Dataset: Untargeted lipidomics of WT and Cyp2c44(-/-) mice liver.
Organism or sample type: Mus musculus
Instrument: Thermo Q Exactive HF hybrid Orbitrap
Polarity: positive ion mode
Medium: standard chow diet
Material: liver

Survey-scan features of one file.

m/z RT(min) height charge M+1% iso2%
532.3842 4.15 1.1e6 - - -
1135.6708 4.17 4.2e6 1 68 24
590.3209 4.18 8.0e6 1 34 -
337.2734 4.18 3.6e6 1 22 -
606.2952 4.18 3.0e6 1 26 -
584.3703 4.18 1.5e6 1 30 -
488.3577 4.18 1.3e6 1 31 -
301.2159 4.18 1.3e6 - - -
444.3310 4.20 1.3e6 - - -
316.3208 4.20 1.2e6 - - -
1063.6719 4.22 5.7e6 1 62 -
558.2948 4.24 4.5e6 1 28 9
1559.6438 4.24 1.9e6 - - -
971.6106 4.24 1.3e6 - - -
1559.4448 4.24 1.2e6 - - -
523.2906 4.26 2.3e6 - - -
1559.8432 4.26 2.2e6 - - -
1299.7025 4.26 1.8e6 2 150 -
1300.0369 4.26 1.7e6 - - -
1299.5358 4.26 1.2e6 3 174 -
1560.0430 4.26 1.2e6 - - -
1021.6258 4.28 1.0e7 1 53 18
384.3466 4.28 1.3e6 - - -
1027.5790 4.29 7.0e6 1 59 20
1051.5787 4.29 4.1e6 1 66 27
1003.5787 4.29 2.7e6 1 56 -
277.2160 4.29 2.7e6 1 17 -
361.2733 4.29 2.5e6 1 22 -
548.2729 4.31 1.5e6 - - -
383.2791 4.33 1.8e6 1 23 -
414.3362 4.35 5.0e6 1 27 -
592.3368 4.36 1.8e6 - - -
458.3837 4.36 1.7e6 1 29 -
566.3215 4.38 6.9e6 1 32 -
297.2424 4.38 4.5e6 1 19 -
314.2688 4.38 1.8e6 - - -
582.2953 4.38 1.7e6 - - -
1087.6718 4.38 1.6e6 1 69 -
367.2839 4.40 1.9e6 1 24 -
955.5792 4.40 1.4e6 - - -
500.2739 4.40 1.3e6 - - -
412.3419 4.42 1.3e6 - - -
554.2876 4.44 1.2e6 - - -
332.3313 4.45 6.1e6 1 24 -
1047.6411 4.50 1.4e6 - - -
1039.6729 4.52 1.0e7 1 60 21
1021.6261 4.52 4.5e6 1 58 21
558.2952 4.52 3.5e6 1 26 -
520.5576 4.52 1.2e6 - - -
508.3395 4.56 3.7e6 1 30 -
369.2998 4.56 3.5e6 1 22 -
386.3264 4.56 1.9e6 1 23 -
1001.6578 4.56 1.1e6 - - -
282.2792 4.58 7.7e6 1 20 -
468.3680 4.58 4.6e6 1 30 -
498.3551 4.61 1.4e6 - - -
506.2533 4.63 2.3e6 - - -
436.2537 4.63 1.4e6 1 23 -
362.2692 4.65 7.5e6 1 24 -
500.2737 4.65 1.4e6 - - -
345.2424 4.65 1.4e6 - - -
604.3608 4.67 2.5e6 1 35 -
314.2690 4.67 1.5e6 1 18 -
420.2590 4.68 2.4e6 1 20 -
425.2144 4.68 1.4e6 - - -
528.3080 4.70 6.2e6 1 29 -
568.3374 4.70 5.5e6 1 33 -
416.3519 4.70 2.7e6 1 29 -
440.2767 4.70 2.1e6 1 25 -
1091.7028 4.70 2.0e6 - - -
470.3838 4.70 1.6e6 1 28 -
584.3105 4.70 1.2e6 - - -
395.3156 4.72 1.1e6 - - -
297.2426 4.76 5.3e6 1 20 -
398.3259 4.78 2.1e6 1 25 -
450.3575 4.80 1.2e6 - - -
618.3779 4.80 1.2e6 1 38 -
297.2791 4.81 2.6e6 1 19 -
314.3056 4.81 1.4e6 - - -
383.2794 4.83 2.4e6 1 21 -
438.3576 4.83 1.6e6 - - -
596.3716 4.85 7.0e6 1 35 -
330.3370 4.85 3.1e6 1 26 -
426.3575 4.85 1.8e6 1 24 -
326.3785 4.87 3.5e6 1 26 -
349.2739 4.87 1.2e6 1 24 -
299.2583 4.89 2.6e6 1 21 -
301.2164 4.89 1.6e6 1 21 -
383.3159 4.89 1.3e6 - - -
456.3679 4.89 1.1e6 - - -
508.3044 4.91 3.7e6 1 28 -
440.3732 4.91 2.4e6 1 29 -
306.2641 4.91 2.4e6 - - -
289.2375 4.91 2.2e6 - - -
367.3209 4.91 1.5e6 - - -
414.3578 4.92 9.8e6 1 26 -
528.3082 4.92 8.5e6 1 31 -
284.3314 4.92 4.5e6 1 22 -
397.3312 4.92 4.3e6 1 22 -
317.2477 4.92 2.1e6 1 21 -
354.3366 4.92 1.9e6 1 26 -
419.3135 4.92 1.8e6 1 23 -
485.2875 4.92 1.6e6 - - -
229.1952 4.92 1.1e6 - - -
568.3376 4.94 2.3e6 - - -
309.2788 4.96 6.9e6 1 20 -
466.2923 4.96 3.7e6 1 31 -
518.3207 4.98 9.1e6 1 25 -
991.6729 4.98 7.7e6 1 54 -
570.3555 4.98 7.6e6 1 33 -
351.3256 4.98 4.0e6 1 24 -
534.2946 4.98 2.7e6 1 23 -
372.3107 4.98 2.5e6 1 23 -
369.3361 4.98 1.6e6 - - -
392.3521 5.00 7.6e6 1 28 -
424.3416 5.00 3.7e6 1 25 -
390.2671 5.00 1.6e6 - - -
293.2475 5.00 1.5e6 - - -
407.2934 5.00 1.2e6 - - -
506.3593 5.02 3.3e6 1 37 -
430.3525 5.02 1.4e6 1 29 -
302.3055 5.04 8.0e6 1 20 -
740.4355 5.04 2.7e6 1 39 -
754.4518 5.04 2.4e6 1 44 -
596.3717 5.04 2.0e6 - - -
323.2582 5.04 1.4e6 - - -
444.3680 5.06 1.5e6 1 31 -
321.2411 5.06 1.1e6 - - -
504.3080 5.07 7.7e6 1 28 -
309.2427 5.07 1.3e6 - - -
528.3080 5.09 3.5e6 1 33 -
462.2974 5.09 3.0e6 1 27 -
202.2163 5.09 2.9e6 - - -
534.3193 5.11 1.9e6 1 28 -
998.5092 5.11 1.6e6 - - -
384.3471 5.12 7.3e6 1 23 -
256.2272 5.12 4.4e6 - - -
357.2401 5.12 3.2e6 - - -
314.2689 5.12 2.3e6 - - -
285.2214 5.12 2.3e6 1 20 -
408.3237 5.12 2.2e6 - - -
367.3206 5.12 1.7e6 - - -
468.3445 5.12 1.2e6 1 33 -
317.2475 5.14 2.4e6 - - -
698.3887 5.14 1.9e6 1 34 -
313.2737 5.14 1.5e6 - - -
626.3673 5.14 1.4e6 - - -
636.3877 5.16 2.4e6 1 35 -
316.2845 5.16 1.8e6 - - -
484.3992 5.16 1.2e6 - - -
544.3361 5.18 8.6e6 1 27 -
966.5193 5.18 4.4e6 1 49 16
596.3554 5.18 3.2e6 - - -
402.3574 5.18 2.9e6 1 26 -
528.3907 5.18 1.2e6 - - -
1043.7036 5.20 9.4e6 1 54 -
450.3572 5.20 1.6e6 - - -
610.3719 5.21 1.5e6 - - -
1014.6593 5.21 1.3e6 - - -
478.3275 5.23 2.4e6 1 31 -
499.0836 5.23 1.6e6 - - -
493.6168 5.23 1.6e6 - - -
300.9933 5.23 1.3e6 - - -
493.5966 5.24 6.2e6 - - -
494.5919 5.24 1.5e6 - - -
1487.0014 5.25 5.7e6 1 70 37
497.5480 5.25 2.2e6 - - -
247.9135 5.25 2.2e6 2 29 -
247.9217 5.25 1.6e6 - - -
248.1644 5.25 1.3e6 - - -
921.6928 5.25 1.1e6 - - -
492.3250 5.27 3.6e6 1 46 -
496.4065 5.29 6.2e6 1 26 -
1013.6555 5.29 2.2e6 - - -
1075.6929 5.31 5.2e6 1 64 -
530.3232 5.31 2.9e6 - - -
316.2842 5.31 1.4e6 - - -
534.2943 5.32 9.9e6 1 27 -
418.3670 5.32 5.6e6 1 28 -
341.3047 5.32 1.7e6 - - -
487.3528 5.32 1.3e6 - - -
602.3424 5.34 7.9e6 1 33 -
980.6225 5.34 6.5e6 1 58 18
311.2941 5.34 5.1e6 1 25 -
572.3704 5.34 3.6e6 1 33 -
328.3207 5.34 3.5e6 1 24 -
584.3552 5.34 2.3e6 - - -
690.3965 5.34 2.3e6 - - -
618.3171 5.34 1.5e6 - - -
426.3925 5.34 1.4e6 - - -
998.5084 5.34 1.3e6 1 61 -
416.3366 5.34 1.2e6 - - -
384.3467 5.34 1.2e6 - - -
444.3677 5.35 1.1e7 1 27 -
966.5190 5.35 6.0e6 1 54 19
523.2451 5.35 2.6e6 - - -
1064.6441 5.35 1.7e6 - - -
598.3703 5.35 1.5e6 - - -
388.3419 5.35 1.1e6 - - -
949.6255 5.37 6.5e6 1 53 15
